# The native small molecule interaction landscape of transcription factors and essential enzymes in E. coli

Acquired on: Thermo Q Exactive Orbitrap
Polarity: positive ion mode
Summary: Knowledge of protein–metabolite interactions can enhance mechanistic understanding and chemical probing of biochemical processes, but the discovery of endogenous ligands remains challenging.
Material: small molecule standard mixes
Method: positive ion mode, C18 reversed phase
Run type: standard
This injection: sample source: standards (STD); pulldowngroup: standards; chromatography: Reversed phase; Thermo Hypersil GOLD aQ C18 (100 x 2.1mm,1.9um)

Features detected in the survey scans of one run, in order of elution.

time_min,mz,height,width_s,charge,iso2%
0.17,244.867,5.7e5,17,-,-
0.19,264.873,1.4e7,21,-,-
0.19,282.884,6.5e6,22,1,-
0.19,246.862,4.6e6,16,1,2
0.19,262.878,1.8e6,21,-,-
0.19,190.873,9.9e5,18,-,-
0.19,296.899,7.7e5,20,-,-
0.19,263.876,7.6e5,13,-,-
0.19,173.962,5.3e5,21,-,-
0.19,172.862,4.5e5,17,-,-
0.19,349.811,4.3e5,20,-,-
0.19,424.777,4.0e5,21,-,-
0.19,281.887,3.9e5,17,-,-
0.19,179.880,3.7e5,22,-,-
0.19,162.878,3.5e5,21,-,-
0.21,208.883,1.7e6,22,-,-
0.21,452.772,1.2e6,20,1,8
0.21,318.792,1.1e6,20,-,-
0.21,324.876,8.6e5,19,1,-
0.21,278.889,8.3e5,20,1,102
0.21,236.878,6.9e5,21,-,-
0.21,336.803,6.2e5,20,-,-
0.24,265.874,6.8e5,20,-,-
0.24,218.868,6.3e5,21,1,-
0.45,182.903,2.2e6,5,-,-
0.45,217.105,3.7e5,5,-,-
0.45,181.903,3.5e5,4,-,-
0.47,162.076,1.8e6,5,-,-
0.47,272.855,1.1e6,5,-,-
0.47,254.844,6.3e5,5,-,-
0.47,286.871,5.4e5,5,-,-
0.47,191.103,4.3e5,4,-,-
0.47,274.852,3.3e5,5,-,-
0.49,214.948,2.4e6,3,-,-
0.49,216.946,1.1e6,3,-,-
0.50,152.071,2.8e6,4,1,-
0.52,244.093,9.9e6,4,-,-
0.52,376.026,3.2e6,3,-,-
0.52,364.075,1.7e6,3,-,-
0.52,206.048,8.3e5,4,-,-
